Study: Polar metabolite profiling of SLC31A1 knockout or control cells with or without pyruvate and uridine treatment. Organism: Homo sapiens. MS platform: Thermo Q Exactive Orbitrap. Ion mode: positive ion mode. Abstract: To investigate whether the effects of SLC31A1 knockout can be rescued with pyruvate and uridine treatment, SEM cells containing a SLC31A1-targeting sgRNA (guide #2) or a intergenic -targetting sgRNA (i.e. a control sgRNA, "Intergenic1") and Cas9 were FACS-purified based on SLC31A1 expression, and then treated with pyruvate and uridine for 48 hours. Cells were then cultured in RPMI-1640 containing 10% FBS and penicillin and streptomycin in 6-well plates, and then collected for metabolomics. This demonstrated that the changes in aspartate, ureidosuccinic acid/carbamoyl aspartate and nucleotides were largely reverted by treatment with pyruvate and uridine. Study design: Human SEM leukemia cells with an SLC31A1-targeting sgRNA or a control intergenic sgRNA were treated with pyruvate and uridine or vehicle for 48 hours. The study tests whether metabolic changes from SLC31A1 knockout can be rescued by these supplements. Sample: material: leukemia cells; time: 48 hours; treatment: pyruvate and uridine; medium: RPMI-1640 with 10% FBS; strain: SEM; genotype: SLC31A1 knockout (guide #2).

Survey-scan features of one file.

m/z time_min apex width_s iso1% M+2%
568.148 8.54 1.7e5 12 - -
420.084 8.54 1.3e5 28 - -
540.156 8.54 1.0e5 10 - -
176.092 8.57 3.3e5 13 - -
294.109 8.57 3.0e5 12 - -
100.112 8.57 3.0e5 36 - -
164.091 8.57 2.8e5 22 - -
367.037 8.57 2.3e5 18 - -
164.067 8.57 2.1e5 34 - -
175.072 8.57 1.8e5 12 - -
227.066 8.57 1.8e5 31 - -
290.134 8.57 1.2e5 16 - -
542.172 8.57 1.1e5 12 - -
204.032 8.57 9.6e4 9 - -
287.076 8.57 8.5e4 19 - -
462.092 8.57 7.0e4 7 - -
146.165 8.57 6.4e4 16 - -
152.071 8.57 6.0e4 25 - -
420.318 8.57 4.8e4 9 - -
133.073 8.59 2.0e5 9 - -
368.118 8.59 1.1e5 16 - -
329.004 8.59 7.5e4 7 - -
505.118 8.59 7.5e4 12 - -
279.158 8.59 6.5e4 13 - -
280.091 8.62 4.0e5 10 - -
135.096 8.62 3.4e5 13 - -
251.124 8.62 3.3e5 13 - -
463.088 8.62 2.4e5 15 - -
123.040 8.62 1.7e5 25 - -
375.197 8.62 1.6e5 15 - -
143.154 8.62 1.2e5 115 - -
365.070 8.62 1.2e5 19 - -
144.138 8.62 9.4e4 37 - -
342.092 8.62 8.9e4 16 - -
461.357 8.62 7.3e4 31 - -
371.040 8.62 7.2e4 10 - -
444.378 8.62 7.1e4 13 - -
427.098 8.62 5.0e4 10 - -
71.073 8.64 9.7e4 12 - -
421.334 8.64 8.6e4 36 - -
259.107 8.67 3.6e5 15 - -
526.140 8.67 1.1e5 10 - -
189.196 8.69 4.2e5 34 - -
181.097 8.69 3.0e5 22 - -
131.082 8.69 2.1e5 13 - -
132.072 8.69 1.8e5 10 - -
98.984 8.69 1.7e5 12 - -
188.103 8.69 1.4e5 13 - -
244.093 8.69 1.1e5 31 - -
258.121 8.72 3.7e5 13 - -
373.053 8.72 2.4e5 9 - -
480.115 8.72 2.2e5 21 - -
450.104 8.72 1.7e5 12 - -
396.112 8.72 1.6e5 27 - -
127.020 8.72 1.4e5 10 - -
230.078 8.72 1.3e5 12 - -
86.096 8.72 1.3e5 13 - -
290.087 8.72 1.0e5 13 - -
95.060 8.72 6.7e4 9 - -
319.063 8.74 3.2e5 16 - -
454.118 8.74 2.9e5 71 - -
368.097 8.74 2.8e5 10 - -
232.043 8.74 2.6e5 13 - -
312.092 8.74 2.2e5 22 - -
318.092 8.74 1.8e5 15 - -
230.027 8.74 1.6e5 15 - -
315.069 8.74 1.5e5 30 - -
320.096 8.74 1.1e5 24 - -
301.066 8.74 1.1e5 12 - -
338.085 8.74 1.1e5 24 - -
297.057 8.74 1.0e5 13 - -
402.112 8.74 8.9e4 15 - -
361.075 8.74 7.3e4 12 - -
275.076 8.77 3.7e5 13 - -
773.070 8.77 3.6e5 7 - -
501.066 8.77 3.4e5 7 - -
523.047 8.77 2.5e5 9 - -
267.118 8.77 2.4e5 18 - -
108.011 8.77 2.1e5 9 - -
314.108 8.77 1.7e5 12 - -
376.050 8.77 1.6e5 7 - -
611.081 8.77 1.6e5 15 - -
552.101 8.77 1.5e5 12 - -
176.055 8.77 1.4e5 22 - -
285.058 8.77 1.4e5 6 - -
423.123 8.77 1.2e5 19 - -
282.081 8.77 1.2e5 16 - -
273.018 8.77 1.1e5 10 - -
562.103 8.77 9.6e4 16 - -
436.107 8.77 9.1e4 40 - -
775.065 8.77 8.7e4 9 - -
389.069 8.77 8.7e4 7 - -
243.050 8.77 8.6e4 13 - -
365.106 8.77 8.5e4 64 - -
433.107 8.79 4.2e5 19 - -
168.011 8.79 3.1e5 12 - -
249.060 8.79 2.6e5 12 - -
143.048 8.79 2.5e5 13 - -
156.029 8.79 2.3e5 15 - -
306.081 8.79 2.0e5 27 - -
284.097 8.79 1.9e5 15 - -
127.021 8.79 1.9e5 10 - -
126.027 8.79 1.9e5 10 - -
307.065 8.79 1.7e5 15 - -
424.107 8.79 1.6e5 28 - -
253.032 8.79 1.6e5 7 - -
201.051 8.79 1.4e5 10 - -
431.110 8.79 1.2e5 21 - -
447.111 8.79 1.2e5 37 - -
363.061 8.79 9.9e4 13 - -
350.107 8.79 9.1e4 68 - -
343.112 8.79 7.6e4 12 - -
368.080 8.82 4.6e5 16 - -
486.071 8.82 3.9e5 19 - -
324.091 8.82 3.5e5 21 - -
218.066 8.82 3.0e5 22 - -
399.011 8.82 2.8e5 21 - -
95.013 8.82 2.7e5 21 - -
304.065 8.82 2.3e5 16 - -
398.031 8.82 2.1e5 12 - -
273.072 8.82 2.0e5 16 - -
400.143 8.82 2.0e5 24 - -
255.016 8.82 1.9e5 13 - -
295.084 8.82 1.5e5 19 - -
146.045 8.82 1.3e5 10 - -
373.036 8.82 1.3e5 10 - -
412.097 8.82 1.2e5 7 - -
431.078 8.82 1.2e5 21 - -
234.061 8.82 1.2e5 21 - -
435.018 8.82 1.1e5 9 - -
406.096 8.82 9.1e4 15 - -
208.045 8.82 7.9e4 25 - -
101.017 8.82 7.5e4 10 - -
148.004 8.84 3.5e5 19 - -
291.069 8.84 3.4e5 18 - -
199.021 8.84 3.4e5 16 - -
351.009 8.84 3.1e5 13 - -
394.077 8.84 2.8e5 21 - -
319.076 8.84 2.4e5 15 - -
208.081 8.84 2.4e5 65 - -
276.998 8.84 2.3e5 15 - -
374.129 8.84 2.1e5 12 - -
362.107 8.84 2.0e5 25 - -
289.054 8.84 1.8e5 35 - -
205.082 8.84 1.6e5 12 - -
154.050 8.84 1.4e5 16 - -
693.130 8.84 1.2e5 30 - -
373.074 8.84 1.1e5 41 - -
398.016 8.84 9.7e4 15 - -
308.097 8.84 9.3e4 15 - -
165.066 8.84 8.8e4 13 - -
335.014 8.84 8.5e4 7 - -
97.028 8.86 4.2e5 10 - -
72.081 8.86 4.1e5 10 - -
375.039 8.86 3.4e5 25 - -
288.069 8.86 3.0e5 10 - -
206.066 8.86 2.9e5 15 - -
347.095 8.86 2.3e5 21 - -
270.054 8.86 1.9e5 21 - -
237.006 8.86 1.8e5 16 - -
128.034 8.86 1.7e5 15 - -
98.984 8.86 1.6e5 10 - -
97.027 8.86 1.5e5 16 - -
171.055 8.86 1.4e5 13 - -
486.144 8.86 1.3e5 7 - -
442.117 8.86 1.2e5 10 - -
246.108 8.86 1.2e5 59 - -
370.096 8.86 1.0e5 10 - -
209.044 8.86 1.0e5 49 - -
251.113 8.86 9.8e4 22 - -
92.016 8.86 9.8e4 9 - -
87.016 8.86 9.6e4 7 - -
250.105 8.86 6.9e4 16 - -
532.088 8.89 3.3e5 12 - -
408.112 8.89 2.6e5 30 - -
248.035 8.89 2.0e5 13 - -
460.053 8.89 1.5e5 30 - -
415.097 8.89 1.2e5 12 - -
316.059 8.89 1.2e5 15 - -
531.092 8.89 1.2e5 22 - -
485.074 8.89 1.1e5 15 - -
159.029 8.89 1.1e5 19 - -
377.086 8.91 4.5e5 19 - -
258.054 8.91 1.9e5 28 - -
458.085 8.91 1.8e5 22 - -
197.056 8.91 1.3e5 27 - -
377.028 8.91 1.1e5 9 - -
388.086 8.91 9.7e4 16 - -
229.118 8.91 8.8e4 9 - -
346.086 8.91 7.1e4 16 - -
147.123 8.94 3.8e5 13 - -
144.982 8.94 3.0e5 47 - -
112.039 8.94 2.0e5 35 - -
410.072 8.94 1.7e5 10 - -
430.063 8.94 1.6e5 15 - -
85.052 8.96 3.7e5 9 - -
327.070 8.96 1.5e5 19 - -
311.050 8.96 1.4e5 7 - -
124.063 8.96 1.1e5 35 - -
351.042 8.96 1.1e5 15 - -
249.115 8.96 1.1e5 10 - -
75.031 8.96 9.4e4 12 - -
351.056 8.96 8.7e4 13 - -
363.113 8.96 8.5e4 15 - -
178.123 8.96 8.2e4 18 - -
318.081 8.96 7.2e4 25 - -
365.081 8.96 7.2e4 15 - -
363.091 8.99 3.9e5 24 - -
158.154 8.99 3.1e5 24 - -
102.128 8.99 2.8e5 13 - -
428.138 8.99 2.4e5 56 - -
789.124 8.99 1.6e5 7 - -
417.067 8.99 1.5e5 25 - -
391.017 8.99 1.3e5 27 - -
507.125 8.99 1.1e5 15 - -
385.134 8.99 1.1e5 24 - -
73.789 8.99 1.1e5 10 - -
216.050 8.99 1.1e5 30 - -
73.790 9.01 2.8e5 12 - -
113.023 9.01 1.2e5 18 - -
70.028 9.01 7.0e4 9 - -
265.111 9.04 2.4e5 41 - -
153.066 9.04 1.7e5 43 - -
848.125 9.04 1.7e5 13 - -
686.091 9.04 1.5e5 10 - -
225.039 9.04 1.1e5 16 - -
199.071 9.04 8.1e4 12 - -
416.066 9.06 4.2e5 27 - -
381.112 9.06 1.5e5 30 - -
309.092 9.06 1.3e5 13 - -
370.051 9.06 1.3e5 18 - -
301.113 9.06 1.2e5 10 - -
115.050 9.06 1.0e5 18 - -
170.045 9.06 1.0e5 21 - -
216.063 9.06 9.8e4 10 - -
157.061 9.09 4.3e5 10 - -
245.076 9.09 4.2e5 16 - -
74.023 9.09 3.8e5 10 - -
543.167 9.09 3.6e5 10 - -
155.042 9.09 3.2e5 10 - -
457.129 9.09 1.8e5 9 - -
190.119 9.09 1.6e5 12 - -
244.165 9.09 1.2e5 24 - -
235.092 9.09 1.0e5 18 - -
357.139 9.09 8.3e4 31 - -
241.082 9.09 6.9e4 19 - -
134.058 9.11 3.6e5 12 - -
281.061 9.11 2.5e5 38 - -
492.114 9.11 1.8e5 12 - -
346.062 9.11 1.7e5 30 - -
231.061 9.11 1.3e5 10 - -
189.087 9.11 1.1e5 28 - -
321.079 9.11 1.0e5 35 - -
386.118 9.11 9.6e4 18 - -
415.097 9.11 7.4e4 6 - -
171.029 9.11 6.5e4 12 - -
307.065 9.11 5.7e4 12 - -
301.052 9.14 2.4e5 15 - -
369.052 9.14 2.4e5 27 - -
301.066 9.14 1.1e5 7 - -
346.112 9.14 1.1e5 13 - -
235.634 9.14 1.0e5 12 - -
154.050 9.14 9.8e4 13 - -
365.126 9.14 9.7e4 13 - -
272.088 9.14 9.4e4 7 - -
272.172 9.14 7.6e4 19 - -
334.123 9.14 6.2e4 10 - -
190.071 9.16 3.9e5 12 - -
569.143 9.16 2.0e5 16 - -
364.097 9.16 1.9e5 22 - -
127.039 9.16 1.7e5 15 - -
429.059 9.16 1.3e5 28 - -
414.123 9.16 1.2e5 47 - -
254.087 9.16 1.2e5 12 - -
420.124 9.16 1.1e5 15 - -
389.070 9.16 1.1e5 18 - -
304.113 9.16 1.1e5 7 - -
253.092 9.16 1.0e5 13 - -
434.096 9.16 1.0e5 30 - -
251.112 9.16 9.1e4 16 - -
165.113 9.16 8.6e4 22 - -
285.071 9.16 8.5e4 13 - -
72.044 9.16 7.8e4 16 - -
167.034 9.16 6.5e4 6 - -
473.118 9.18 3.6e5 10 - -
144.066 9.18 3.1e5 21 - -
224.076 9.18 3.0e5 13 - -
339.102 9.18 2.6e5 33 - -
666.129 9.18 2.3e5 7 - -
340.086 9.18 2.3e5 13 - -
264.071 9.18 2.2e5 12 - -
200.055 9.18 2.2e5 16 - -
155.045 9.18 1.7e5 19 - -
347.059 9.18 1.6e5 15 - -
363.052 9.18 1.4e5 19 - -
267.097 9.18 1.3e5 13 - -
421.107 9.18 1.1e5 25 - -
263.124 9.18 1.1e5 15 - -
431.078 9.18 1.0e5 22 - -
185.056 9.18 9.7e4 10 - -
401.069 9.18 9.6e4 22 - -
350.107 9.18 9.1e4 10 - -
295.102 9.18 8.3e4 7 - -
308.097 9.18 7.9e4 22 - -
332.096 9.18 6.5e4 6 - -
317.047 9.18 5.5e4 10 - -
358.123 9.21 3.0e5 28 - -
164.055 9.21 2.5e5 13 - -
316.063 9.21 1.8e5 15 - -
230.140 9.21 1.1e5 101 - -
296.131 9.21 1.1e5 61 - -
365.105 9.21 9.9e4 18 - -
449.089 9.21 9.8e4 38 - -
431.092 9.21 8.2e4 9 - -
314.107 9.21 7.5e4 12 - -
156.029 9.21 7.2e4 10 - -
140.034 9.21 6.1e4 12 - -
360.091 9.21 5.4e4 6 - -
290.098 9.23 3.6e5 15 - -
323.107 9.23 3.1e5 21 - -
410.128 9.23 2.4e5 50 - -
284.097 9.23 1.2e5 13 - -
143.154 9.23 1.2e5 530 - -
320.108 9.23 1.1e5 21 - -
442.117 9.23 1.0e5 18 - -
275.107 9.23 9.8e4 24 - -
407.128 9.23 6.9e4 19 - -
343.112 9.23 6.8e4 21 - -
168.085 9.23 6.3e4 15 - -
394.144 9.23 6.0e4 13 - -
339.069 9.26 2.2e5 43 - -
407.080 9.26 1.9e5 19 - -
376.133 9.26 1.1e5 21 - -
412.040 9.26 1.1e5 13 - -
128.071 9.26 9.3e4 21 - -
427.098 9.26 7.7e4 9 - -
361.171 9.26 7.1e4 12 - -
180.087 9.28 3.5e5 18 - -
196.060 9.28 2.1e5 19 - -
101.060 9.28 1.3e5 21 - -
146.980 9.28 1.0e5 44 - -
100.076 9.28 9.4e4 9 - -
323.144 9.28 7.4e4 15 - -
404.128 9.28 6.7e4 13 - -
508.109 9.31 3.9e5 12 25 -
184.181 9.31 1.3e5 71 - -
190.082 9.31 1.3e5 22 - -
232.093 9.31 1.0e5 16 - -
315.079 9.31 1.0e5 27 - -
510.144 9.31 8.5e4 10 - -
266.134 9.31 7.6e4 19 - -
528.156 9.31 7.5e4 10 - -
175.071 9.31 6.8e4 10 - -
363.114 9.31 6.4e4 7 - -
422.139 9.31 6.2e4 15 - -
540.156 9.33 4.2e5 13 27 -
227.114 9.33 1.4e5 13 - -
227.103 9.33 1.3e5 24 - -
141.139 9.33 1.2e5 43 - -
554.132 9.33 1.1e5 9 - -
130.060 9.33 1.0e5 9 - -
365.069 9.33 9.7e4 15 - -
470.113 9.33 8.6e4 13 - -
304.102 9.33 6.2e4 12 - -
202.119 9.33 5.3e4 9 - -
172.060 9.36 3.3e5 22 - -
317.082 9.36 2.3e5 9 - -
85.028 9.36 2.3e5 12 - -
80.049 9.36 1.3e5 12 - -
494.150 9.36 1.2e5 10 - -
107.065 9.36 1.2e5 9 - -
96.044 9.36 1.2e5 55 - -
144.138 9.36 1.1e5 58 - -
95.060 9.36 1.1e5 22 - -
351.042 9.36 1.0e5 7 - -
556.147 9.36 1.0e5 12 - -
280.136 9.36 1.0e5 40 - -
226.038 9.36 1.0e5 6 - -
602.155 9.36 9.9e4 12 - -
384.113 9.36 9.8e4 9 - -
359.107 9.36 9.4e4 18 - -
172.133 9.36 9.3e4 37 - -
305.086 9.36 9.0e4 19 - -
371.040 9.36 9.0e4 21 - -
177.090 9.36 8.8e4 7 - -
449.103 9.36 7.5e4 24 - -
359.059 9.36 7.0e4 18 - -
170.118 9.36 6.7e4 12 - -
143.082 9.36 5.4e4 13 - -
537.041 9.38 4.1e5 18 - -
110.057 9.38 3.8e5 13 - -
144.077 9.38 2.6e5 31 - -
153.071 9.38 1.4e5 12 - -
399.249 9.38 1.3e5 37 - -
242.077 9.38 1.3e5 9 - -
332.077 9.38 1.1e5 6 - -
574.159 9.38 1.1e5 12 - -
192.024 9.38 1.0e5 9 - -
245.113 9.38 8.6e4 18 - -
79.043 9.38 7.0e4 10 - -
